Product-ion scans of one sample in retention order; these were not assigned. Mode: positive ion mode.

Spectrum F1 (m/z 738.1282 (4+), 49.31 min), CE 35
* 653.018  8
* 700.985  5
* 704.789  6
* 711.686  64
* 720.119  7
* 721.272  6
* 723.110  7
* 729.478  100
* 785.682  7
* 791.692  9
* 881.475  12
* 887.338  46
* 920.844  35
* 954.473  9
* 1167.379  5
* 1856.245  19
* 1887.231  9
* 1899.632  11
* 1964.859  8
* 1970.078  8
* 1971.433  5
* 1987.110  5

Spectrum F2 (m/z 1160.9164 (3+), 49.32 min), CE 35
* 757.861  9
* 1102.127  10
* 1173.438  15
* 1266.914  10
* 1295.342  21
* 1309.990  12
* 1331.294  16
* 1523.177  7
* 1524.108  7
* 1590.169  14
* 1805.850  8
* 1881.644  7
* 1920.661  10
* 1946.689  7
* 1951.361  46
* 1967.109  29
* 1968.756  100
* 1973.061  7
* 1975.776  54
* 1982.369  92
* 1987.683  36
* 1995.955  7

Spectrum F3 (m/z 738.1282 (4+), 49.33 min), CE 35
* 653.466  7
* 676.456  6
* 704.602  8
* 711.561  39
* 716.204  7
* 729.390  100
* 730.475  6
* 887.053  19
* 920.999  19
* 960.566  8
* 1853.118  8
* 1862.075  15
* 1912.949  61
* 1933.598  9
* 1934.438  12
* 1937.551  17
* 1970.025  11
* 1989.701  8
* 1990.844  9
* 1995.891  8
* 1997.819  7
* 1999.357  6

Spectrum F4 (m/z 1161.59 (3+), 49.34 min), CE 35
* 775.000  16
* 861.322  19
* 892.381  29
* 1045.999  16
* 1248.884  15
* 1251.444  13
* 1266.930  65
* 1295.095  79
* 1310.787  18
* 1344.800  21
* 1376.340  54
* 1390.405  13
* 1588.277  21
* 1589.007  14
* 1850.720  13
* 1871.662  19
* 1910.859  88
* 1935.139  21
* 1962.177  32
* 1975.974  100
* 1995.964  27
* 1999.456  25

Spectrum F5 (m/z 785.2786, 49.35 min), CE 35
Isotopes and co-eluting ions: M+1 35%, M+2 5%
* 470.555  3
* 478.331  70
* 479.390  100
* 678.509  4
* 701.603  4
* 702.945  6
* 743.317  3
* 752.989  4
* 760.892  3
* 765.356  3
* 776.280  7

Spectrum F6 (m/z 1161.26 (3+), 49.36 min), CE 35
* 949.534  8
* 1118.008  8
* 1127.057  12
* 1129.798  12
* 1131.852  10
* 1232.006  9
* 1266.680  8
* 1310.834  20
* 1344.887  8
* 1486.033  10
* 1778.022  15
* 1790.360  25
* 1853.398  15
* 1916.259  11
* 1922.484  72
* 1946.201  10
* 1976.241  12
* 1983.734  17
* 1986.994  41
* 1991.945  50
* 1995.772  100
* 1998.501  10

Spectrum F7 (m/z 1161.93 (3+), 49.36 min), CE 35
* 890.562  5
* 892.344  18
* 949.349  6
* 1050.257  5
* 1123.135  11
* 1234.222  8
* 1238.410  18
* 1267.399  16
* 1295.839  32
* 1345.508  11
* 1376.441  10
* 1393.206  7
* 1588.863  19
* 1891.410  6
* 1897.983  44
* 1943.609  11
* 1945.669  57
* 1953.813  29
* 1955.612  37
* 1979.865  30
* 1982.026  100
* 1990.308  5

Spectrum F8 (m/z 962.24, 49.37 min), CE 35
* 397.722  12
* 523.383  10
* 525.348  9
* 541.497  17
* 545.265  20
* 555.509  18
* 642.060  11
* 657.316  6
* 744.169  39
* 767.815  14
* 788.013  35
* 812.962  11
* 843.005  38
* 861.489  100
* 902.248  12
* 913.155  11
* 917.633  31
* 930.359  38
* 935.308  13

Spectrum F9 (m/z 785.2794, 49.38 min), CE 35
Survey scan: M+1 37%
* 461.151  3
* 478.279  46
* 479.328  100
* 499.576  4
* 664.417  13
* 667.175  5
* 708.853  12
* 714.828  10
* 720.346  10
* 724.389  3
* 733.604  4
* 768.299  8

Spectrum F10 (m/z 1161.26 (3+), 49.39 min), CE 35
* 931.391  18
* 949.427  13
* 1088.232  12
* 1095.063  12
* 1266.627  30
* 1295.316  26
* 1847.119  12
* 1883.397  14
* 1890.323  24
* 1899.829  14
* 1914.573  11
* 1922.681  19
* 1924.304  15
* 1935.795  28
* 1958.375  37
* 1963.641  48
* 1969.883  46
* 1978.135  31
* 1981.388  100
* 1984.541  13
* 1985.414  33
* 1987.232  12

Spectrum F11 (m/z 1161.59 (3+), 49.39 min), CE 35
* 775.370  8
* 892.313  16
* 1138.840  6
* 1139.994  8
* 1141.021  9
* 1174.643  6
* 1197.262  11
* 1266.668  9
* 1295.314  24
* 1310.838  10
* 1376.123  16
* 1376.832  5
* 1588.474  15
* 1783.424  5
* 1919.938  12
* 1937.620  5
* 1950.245  16
* 1966.654  14
* 1967.831  6
* 1972.065  8
* 1995.122  25
* 1999.262  100

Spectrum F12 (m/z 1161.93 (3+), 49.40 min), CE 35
* 892.296  25
* 893.266  16
* 1053.683  20
* 1058.069  12
* 1129.900  13
* 1134.991  32
* 1137.219  12
* 1183.079  16
* 1266.969  51
* 1276.321  19
* 1295.486  86
* 1296.271  12
* 1345.156  14
* 1376.142  13
* 1588.612  23
* 1894.561  20
* 1897.034  59
* 1945.895  21
* 1947.407  100
* 1978.291  36
* 1994.522  21
* 1999.830  83

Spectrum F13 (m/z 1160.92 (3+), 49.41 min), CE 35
* 748.423  9
* 1141.171  13
* 1145.194  27
* 1713.315  14
* 1835.660  96
* 1842.305  44
* 1886.450  58
* 1891.832  13
* 1893.272  22
* 1896.696  17
* 1904.546  23
* 1921.916  100
* 1930.398  78
* 1943.252  21
* 1952.240  80
* 1957.018  56
* 1968.035  13
* 1971.469  29
* 1978.394  20
* 1980.511  16
* 1987.892  10
* 1999.828  52

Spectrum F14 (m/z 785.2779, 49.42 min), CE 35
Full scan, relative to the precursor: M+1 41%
* 478.336  40
* 479.392  100
* 711.553  4
* 714.077  9
* 753.077  5
* 768.330  12
* 771.769  4
* 774.331  7

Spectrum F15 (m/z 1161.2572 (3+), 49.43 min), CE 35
* 575.197  19
* 892.231  48
* 1092.593  19
* 1130.765  26
* 1135.006  48
* 1144.749  22
* 1253.619  31
* 1266.536  15
* 1267.438  16
* 1278.260  18
* 1295.432  100
* 1296.311  27
* 1304.242  16
* 1345.140  22
* 1368.281  26
* 1523.416  14
* 1589.038  61
* 1886.107  14
* 1956.916  53
* 1966.994  55
* 1983.372  76
* 1985.077  43

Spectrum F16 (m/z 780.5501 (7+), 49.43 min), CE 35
* 648.018  4
* 700.768  9
* 714.348  7
* 715.873  4
* 764.040  4
* 835.656  5
* 892.204  4
* 1098.817  5
* 1820.197  7
* 1853.180  9
* 1867.477  7
* 1892.910  100
* 1900.382  26
* 1910.909  6
* 1936.048  9
* 1938.595  11
* 1946.350  13
* 1978.678  7
* 1979.740  60
* 1989.717  10
* 1994.699  76
* 1995.578  42

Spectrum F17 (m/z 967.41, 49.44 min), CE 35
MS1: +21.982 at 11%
* 383.899  24
* 460.489  27
* 551.349  79
* 773.071  28
* 806.053  21
* 840.428  7
* 869.414  22
* 885.840  53
* 894.862  80
* 909.660  43
* 912.276  29
* 923.297  19
* 928.564  48
* 931.312  11
* 942.290  100
* 948.580  61
* 950.329  19

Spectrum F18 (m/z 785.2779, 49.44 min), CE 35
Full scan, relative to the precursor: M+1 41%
* 252.250  5
* 298.927  5
* 337.255  13
* 362.225  6
* 437.161  26
* 448.330  20
* 478.285  100
* 479.318  29
* 489.329  16
* 520.416  9
* 531.897  11
* 560.370  9
* 616.145  10
* 617.993  82
* 656.256  25
* 658.207  8
* 667.668  18
* 718.168  68
* 736.331  18
* 737.630  11
* 755.392  12
* 769.230  44

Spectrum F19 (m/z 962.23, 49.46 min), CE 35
* 436.007  36
* 462.534  18
* 576.481  26
* 582.248  30
* 621.246  91
* 654.582  34
* 721.451  29
* 775.248  46
* 786.743  25
* 793.805  21
* 821.211  100
* 830.701  28
* 852.721  34
* 856.764  20
* 858.436  45
* 870.875  63
* 875.744  13
* 879.208  51
* 889.971  40
* 920.311  22
* 943.727  53
* 944.888  17

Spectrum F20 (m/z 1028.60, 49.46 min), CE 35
* 355.143  18
* 401.156  16
* 577.017  22
* 606.037  15
* 616.455  17
* 712.541  9
* 759.469  26
* 768.745  12
* 783.551  11
* 786.158  30
* 944.105  98
* 952.208  35
* 957.914  52
* 971.106  70
* 983.061  48
* 987.307  100
* 988.820  59
* 989.702  59
* 991.311  21
* 996.415  17
* 999.990  37
* 1010.356  43

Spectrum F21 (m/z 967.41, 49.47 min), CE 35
* 501.786  20
* 656.300  19
* 708.438  65
* 735.484  4
* 851.632  28
* 945.387  100
* 946.038  17

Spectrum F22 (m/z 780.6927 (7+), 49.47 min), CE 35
* 700.492  27
* 716.969  27
* 749.976  19
* 755.518  28
* 763.554  32
* 764.406  68
* 799.727  61
* 819.754  42
* 824.582  30
* 834.785  38
* 835.705  27
* 906.965  45
* 908.194  22
* 1006.531  19
* 1044.116  23
* 1805.575  46
* 1951.788  46
* 1963.904  100
* 1971.285  76
* 1977.467  62
* 1978.494  46
* 1985.737  24

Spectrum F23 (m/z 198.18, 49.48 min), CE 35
* 68.934  29
* 80.923  13
* 85.118  20
* 93.039  18
* 94.984  54
* 96.979  100
* 99.992  20
* 106.963  18
* 110.959  49
* 114.082  16
* 121.014  54
* 124.951  12
* 127.985  53
* 135.138  23
* 139.029  14
* 152.104  49
* 153.069  12
* 157.057  18
* 166.177  25
* 170.045  31
* 180.002  90
* 181.118  27

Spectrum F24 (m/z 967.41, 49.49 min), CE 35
* 415.365  18
* 461.361  9
* 470.365  7
* 507.440  69
* 547.457  27
* 561.631  32
* 607.338  65
* 613.686  74
* 717.629  16
* 744.710  8
* 769.744  38
* 805.388  45
* 812.487  14
* 815.204  8
* 827.414  41
* 847.070  83
* 851.275  41
* 939.797  100
* 945.425  72
* 946.290  35
* 950.588  21
* 952.588  34

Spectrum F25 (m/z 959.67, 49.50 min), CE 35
* 429.372  19
* 460.979  36
* 610.989  22
* 731.552  25
* 801.179  31
* 827.031  42
* 867.153  15
* 874.096  17
* 877.344  25
* 881.621  30
* 882.570  47
* 887.230  22
* 889.777  52
* 897.435  27
* 904.417  100
* 912.691  60
* 915.481  36
* 916.115  89
* 925.366  55
* 934.586  46
* 941.435  21
* 945.859  23

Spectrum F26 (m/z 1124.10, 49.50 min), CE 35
* 546.529  29
* 665.279  58
* 693.018  10
* 789.218  31
* 822.000  9
* 852.401  24
* 914.790  9
* 923.463  8
* 1029.433  19
* 1072.433  100
* 1078.553  42

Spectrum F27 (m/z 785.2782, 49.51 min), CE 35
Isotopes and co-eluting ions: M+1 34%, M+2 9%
* 310.961  16
* 329.288  21
* 462.484  18
* 477.932  53
* 479.074  18
* 604.618  29
* 640.637  15
* 644.360  19
* 659.989  26
* 670.532  22
* 682.902  43
* 703.578  49
* 730.509  15
* 731.397  37
* 735.683  21
* 744.406  25
* 751.073  17
* 753.789  72
* 755.380  22
* 763.515  100
* 768.636  27
* 769.424  44

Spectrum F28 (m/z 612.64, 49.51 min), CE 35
* 343.404  11
* 353.174  11
* 355.194  9
* 384.276  15
* 416.478  9
* 436.790  12
* 448.254  14
* 466.148  10
* 478.777  19
* 496.538  14
* 515.682  20
* 530.735  26
* 541.873  10
* 566.119  19
* 569.620  47
* 570.443  14
* 572.676  17
* 574.540  28
* 592.900  20
* 594.240  100
* 595.531  44
* 604.449  18

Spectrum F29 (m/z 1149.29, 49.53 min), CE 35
* 446.528  31
* 583.351  21
* 657.169  45
* 811.703  11
* 969.644  42
* 1003.471  18
* 1017.582  80
* 1026.237  42
* 1035.820  14
* 1037.778  29
* 1057.403  66
* 1058.134  21
* 1066.999  71
* 1075.392  16
* 1081.231  47
* 1095.030  84
* 1098.944  100
* 1127.130  11
* 1130.662  24

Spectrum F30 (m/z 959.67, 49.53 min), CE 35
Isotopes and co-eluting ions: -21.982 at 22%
* 648.309  15
* 706.800  34
* 729.754  5
* 762.224  6
* 765.727  48
* 799.868  19
* 802.994  41
* 805.236  24
* 813.459  35
* 845.208  26
* 853.855  65
* 868.231  34
* 873.564  17
* 905.031  7
* 915.819  100
* 916.769  71
* 917.546  14
* 925.748  81
* 937.402  29
* 940.877  9

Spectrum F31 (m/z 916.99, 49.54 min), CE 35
* 497.071  18
* 564.102  22
* 567.467  28
* 584.352  60
* 611.270  42
* 642.848  18
* 658.186  19
* 777.776  25
* 778.400  54
* 783.082  16
* 826.582  29
* 828.571  24
* 848.409  24
* 850.151  21
* 867.797  43
* 872.255  100
* 873.418  49
* 878.935  23
* 880.498  50
* 889.619  48
* 898.970  16
* 907.434  34

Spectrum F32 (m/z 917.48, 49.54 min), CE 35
* 446.173  20
* 468.474  20
* 568.420  29
* 569.272  53
* 587.252  78
* 642.324  17
* 658.428  29
* 659.442  18
* 723.975  40
* 760.296  15
* 778.494  100
* 785.410  46
* 787.495  39
* 799.947  17
* 816.952  25
* 848.587  71
* 867.321  15
* 875.555  23
* 883.905  69
* 899.002  27
* 899.617  20
* 902.436  95

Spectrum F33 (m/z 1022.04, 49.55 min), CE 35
* 529.235  30
* 551.994  27
* 678.495  33
* 729.502  16
* 747.766  21
* 777.811  6
* 790.135  41
* 825.966  30
* 890.328  9
* 900.994  84
* 938.915  84
* 966.030  42
* 1004.201  100

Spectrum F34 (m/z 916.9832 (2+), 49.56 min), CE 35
* 469.622  21
* 567.440  22
* 569.386  34
* 584.274  27
* 587.330  17
* 611.677  23
* 663.443  18
* 769.354  19
* 773.242  69
* 787.036  20
* 807.180  73
* 828.598  34
* 829.375  57
* 843.413  46
* 872.667  94
* 873.413  18
* 935.872  83
* 966.876  21
* 1039.348  16
* 1046.316  43
* 1134.081  19
* 1246.728  100

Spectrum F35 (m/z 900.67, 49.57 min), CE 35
* 489.395  7
* 561.606  6
* 603.493  24
* 638.667  9
* 702.435  16
* 736.502  7
* 739.752  6
* 751.529  17
* 752.604  19
* 783.753  17
* 819.871  6
* 833.423  12
* 837.094  7
* 839.684  16
* 851.510  14
* 856.062  40
* 864.807  8
* 865.890  18
* 874.798  29
* 880.732  38
* 882.667  100
* 890.572  7

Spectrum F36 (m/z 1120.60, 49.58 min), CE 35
* 538.467  20
* 802.376  10
* 819.718  12
* 820.773  14
* 854.565  5
* 879.503  21
* 944.003  22
* 997.009  7
* 998.428  44
* 1035.647  10
* 1056.531  17
* 1062.161  26
* 1074.559  28
* 1076.766  100
* 1083.976  16
* 1103.272  35
* 1104.771  27

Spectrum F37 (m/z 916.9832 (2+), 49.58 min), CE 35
* 569.311  23
* 587.292  31
* 640.528  13
* 733.561  22
* 812.720  24
* 848.408  24
* 857.594  19
* 873.475  28
* 875.982  17
* 887.681  22
* 897.771  16
* 899.177  17
* 902.480  19
* 961.344  21
* 972.732  32
* 973.652  18
* 994.579  22
* 1068.944  31
* 1175.742  33
* 1246.753  100
* 1442.885  26
* 1793.510  19

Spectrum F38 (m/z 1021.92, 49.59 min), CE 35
* 445.253  4
* 534.397  3
* 677.940  13
* 771.152  13
* 777.385  4
* 778.228  46
* 779.171  11
* 806.280  20
* 816.091  10
* 840.496  8
* 853.967  19
* 878.668  17
* 890.262  12
* 892.047  26
* 937.797  7
* 965.226  7
* 980.590  100
* 982.498  21
* 999.225  4
* 1000.952  11
* 1004.795  30

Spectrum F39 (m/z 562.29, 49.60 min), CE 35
* 389.337  5
* 425.207  3
* 427.119  3
* 443.332  4
* 453.686  5
* 455.208  47
* 473.093  100
* 516.240  4
* 521.473  6
* 527.127  4
* 534.956  7
* 539.146  7
* 544.292  18
* 545.288  6
* 552.558  7

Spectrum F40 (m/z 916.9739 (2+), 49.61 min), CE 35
* 567.159  53
* 585.567  39
* 778.471  67
* 828.406  72
* 851.354  70
* 859.894  62
* 872.410  100
* 873.473  76
* 895.486  100
* 899.493  38
* 900.778  60
* 902.755  68
* 927.899  67
* 955.678  54
* 959.433  44
* 965.308  53
* 987.180  37
* 995.996  98
* 1152.302  71
* 1246.591  45
* 1555.997  47
* 1670.491  81

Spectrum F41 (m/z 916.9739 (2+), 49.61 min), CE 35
* 587.492  56
* 778.345  13
* 787.409  11
* 789.195  11
* 829.490  11
* 830.600  19
* 848.366  27
* 857.545  11
* 871.309  24
* 902.553  36
* 903.708  23
* 931.643  26
* 973.361  30
* 1009.961  16
* 1013.291  20
* 1038.215  29
* 1046.280  12
* 1083.678  12
* 1228.670  15
* 1246.656  100
* 1442.886  22
* 1555.781  15

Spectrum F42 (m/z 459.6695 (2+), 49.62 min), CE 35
* 414.997  3
* 421.690  3
* 434.236  3
* 441.911  11
* 450.701  100
* 451.864  4
* 520.769  3

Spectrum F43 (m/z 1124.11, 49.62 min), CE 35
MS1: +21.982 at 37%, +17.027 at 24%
* 520.442  12
* 691.525  4
* 810.117  19
* 1092.329  16
* 1093.857  100

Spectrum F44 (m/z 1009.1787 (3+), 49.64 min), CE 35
* 942.774  24
* 945.043  9
* 946.823  10
* 1064.866  9
* 1080.551  6
* 1082.020  6
* 1104.094  8
* 1105.080  14
* 1112.212  7
* 1183.161  8
* 1186.822  8
* 1873.740  7
* 1878.656  100
* 1903.833  21
* 1914.515  39
* 1928.986  24
* 1931.391  7
* 1945.703  10
* 1961.231  14
* 1969.828  100
* 1986.722  8
* 1989.624  19

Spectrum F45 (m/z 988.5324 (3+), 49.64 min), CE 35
* 945.678  49
* 1046.851  10
* 1067.406  9
* 1073.555  21
* 1074.727  16
* 1087.534  8
* 1095.969  7
* 1100.877  11
* 1203.243  27
* 1203.976  7
* 1267.997  8
* 1318.499  8
* 1769.023  7
* 1859.761  7
* 1867.033  7
* 1878.417  11
* 1963.785  17
* 1965.505  15
* 1974.010  8
* 1978.129  13
* 1987.285  17
* 1993.903  100

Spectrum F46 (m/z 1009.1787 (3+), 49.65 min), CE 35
* 942.664  58
* 946.901  14
* 960.776  14
* 982.001  9
* 1069.121  24
* 1078.750  21
* 1079.441  9
* 1124.502  11
* 1850.883  100
* 1915.561  11
* 1916.683  93
* 1920.186  26
* 1923.593  9
* 1924.319  13
* 1945.335  10
* 1954.396  25
* 1958.338  28
* 1971.207  10
* 1972.240  10
* 1975.760  77
* 1988.431  26
* 1995.188  20

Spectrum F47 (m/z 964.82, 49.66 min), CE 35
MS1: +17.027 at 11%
* 278.796  14
* 463.304  22
* 506.371  21
* 577.378  25
* 620.500  28
* 729.700  48
* 781.501  28
* 813.628  24
* 829.834  24
* 834.629  27
* 835.559  14
* 858.617  88
* 860.191  99
* 872.738  23
* 883.646  23
* 900.242  46
* 932.294  50
* 937.662  100
* 941.167  91
* 946.508  23
* 949.326  45
* 953.248  42

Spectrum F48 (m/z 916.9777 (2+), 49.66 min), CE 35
* 568.355  22
* 611.345  33
* 629.256  16
* 785.139  44
* 800.261  24
* 821.598  69
* 828.554  24
* 830.039  18
* 851.608  32
* 868.258  17
* 872.513  100
* 873.702  15
* 895.215  81
* 896.048  19
* 902.717  24
* 1075.560  44
* 1084.779  50
* 1228.806  22
* 1246.843  61
* 1466.158  13
* 1698.019  19
* 1803.928  54

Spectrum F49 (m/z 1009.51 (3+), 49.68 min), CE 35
* 942.599  50
* 946.626  21
* 1055.104  18
* 1069.124  17
* 1111.739  19
* 1124.577  16
* 1157.462  13
* 1266.426  18
* 1342.498  14
* 1720.770  100
* 1904.466  19
* 1915.358  21
* 1919.284  19
* 1921.470  40
* 1923.624  76
* 1962.784  75
* 1966.438  45
* 1969.034  26
* 1980.010  19
* 1981.218  25
* 1984.890  52
* 1992.018  67

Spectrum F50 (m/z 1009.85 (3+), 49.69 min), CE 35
* 934.163  4
* 942.566  21
* 943.192  4
* 963.390  4
* 976.766  4
* 982.417  4
* 1058.598  4
* 1112.277  6
* 1124.614  5
* 1267.339  4
* 1287.757  5
* 1923.536  4
* 1931.538  6
* 1932.660  6
* 1951.264  100
* 1973.202  3
* 1974.350  7
* 1976.526  24
* 1984.776  4
* 1990.166  33
* 1997.262  65
* 1999.640  40

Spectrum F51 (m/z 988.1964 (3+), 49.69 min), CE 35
* 540.108  12
* 896.139  13
* 945.443  76
* 946.104  21
* 959.409  14
* 1016.951  17
* 1032.583  17
* 1035.888  18
* 1043.297  14
* 1054.628  18
* 1059.860  17
* 1073.501  56
* 1074.568  20
* 1092.513  15
* 1203.380  100
* 1268.073  12
* 1903.507  71
* 1951.994  56
* 1956.084  15
* 1968.410  93
* 1988.570  27
* 1995.114  17

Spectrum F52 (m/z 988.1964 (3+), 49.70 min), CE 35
* 945.643  32
* 961.243  7
* 963.850  7
* 967.062  9
* 1073.702  21
* 1100.604  16
* 1104.046  7
* 1203.195  13
* 1837.082  13
* 1881.128  11
* 1910.026  8
* 1929.239  100
* 1954.991  55
* 1966.835  6
* 1970.115  8
* 1972.307  13
* 1973.172  7
* 1974.209  52
* 1980.946  7
* 1993.276  23
* 1994.667  10
* 1999.241  28

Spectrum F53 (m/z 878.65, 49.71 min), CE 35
* 572.521  18
* 632.427  10
* 689.337  16
* 717.663  12
* 718.266  16
* 732.478  10
* 739.718  27
* 740.671  11
* 744.637  12
* 746.322  32
* 747.373  13
* 753.385  85
* 767.465  100
* 787.669  22
* 803.120  41
* 804.326  16
* 817.954  75
* 838.556  9
* 843.949  52
* 845.090  9
* 846.560  78
* 864.425  67

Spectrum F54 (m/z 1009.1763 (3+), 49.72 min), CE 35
* 570.040  9
* 942.558  17
* 985.326  10
* 987.468  8
* 1055.807  11
* 1876.490  17
* 1902.379  9
* 1923.451  36
* 1937.131  20
* 1937.846  31
* 1941.319  32
* 1946.905  46
* 1952.034  9
* 1958.958  25
* 1969.782  26
* 1972.540  10
* 1974.096  11
* 1975.209  100
* 1977.662  10
* 1979.667  27
* 1986.056  8
* 1999.994  22

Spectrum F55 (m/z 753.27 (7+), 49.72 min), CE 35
* 709.891  16
* 717.832  27
* 767.590  43
* 795.829  32
* 800.601  21
* 810.045  17
* 818.015  70
* 820.771  15
* 821.424  100
* 828.963  22
* 846.370  16
* 864.397  19
* 887.274  37
* 893.189  14
* 905.137  18
* 919.885  18
* 933.913  72
* 958.804  14
* 1909.550  30
* 1965.034  61
* 1980.225  14
* 1999.699  54

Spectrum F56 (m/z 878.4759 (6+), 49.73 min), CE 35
* 928.136  6
* 934.450  25
* 935.136  11
* 958.985  50
* 959.614  8
* 1000.040  5
* 1005.510  5
* 1026.239  11
* 1028.229  6
* 1055.098  7
* 1131.557  5
* 1827.431  9
* 1911.666  8
* 1931.982  7
* 1933.654  11
* 1935.906  14
* 1951.957  7
* 1965.557  17
* 1969.690  7
* 1974.485  8
* 1990.178  27
* 1991.815  100

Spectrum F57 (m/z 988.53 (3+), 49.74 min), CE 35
* 942.377  16
* 945.435  40
* 946.385  12
* 1017.173  22
* 1035.614  11
* 1073.643  16
* 1092.497  17
* 1097.541  12
* 1100.508  24
* 1104.991  11
* 1124.992  13
* 1177.980  15
* 1203.302  37
* 1218.119  16
* 1861.402  18
* 1876.320  100
* 1922.180  66
* 1940.574  15
* 1945.374  55
* 1960.500  50
* 1966.671  13
* 1979.463  49

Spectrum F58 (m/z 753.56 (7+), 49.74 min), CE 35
* 573.915  22
* 709.946  30
* 767.603  45
* 768.531  20
* 800.625  41
* 813.865  33
* 818.253  34
* 821.341  94
* 821.977  60
* 864.407  35
* 887.388  49
* 933.945  74
* 934.792  32
* 958.933  77
* 1793.899  20
* 1948.241  94
* 1953.161  100
* 1970.794  28
* 1978.423  56
* 1985.671  30
* 1990.000  66
* 1996.782  53

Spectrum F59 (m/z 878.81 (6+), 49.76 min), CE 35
* 717.984  12
* 746.352  12
* 767.908  4
* 818.221  7
* 821.656  7
* 846.355  7
* 864.320  5
* 919.913  7
* 921.047  4
* 934.226  50
* 936.066  4
* 950.385  4
* 959.038  100
* 983.666  6
* 1012.126  8
* 1026.552  21
* 1950.039  5
* 1961.239  5
* 1968.411  6
* 1985.312  14
* 1986.154  4
* 1996.513  41

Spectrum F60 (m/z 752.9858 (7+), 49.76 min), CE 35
* 699.073  21
* 718.556  15
* 739.811  15
* 795.887  27
* 800.560  15
* 813.741  14
* 817.725  29
* 818.593  25
* 821.699  100
* 843.973  14
* 860.449  15
* 887.143  14
* 927.832  18
* 930.277  13
* 934.254  54
* 991.476  13
* 1139.296  13
* 1864.936  13
* 1938.295  19
* 1979.628  49
* 1989.909  95
* 1997.234  21

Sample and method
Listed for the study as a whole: food metagenome, blank sample
Instrument: LTQ-FT (Thermo Fisher Scientific)
Run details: food: Pork sausage Vienna; organism: food metagenome
Study: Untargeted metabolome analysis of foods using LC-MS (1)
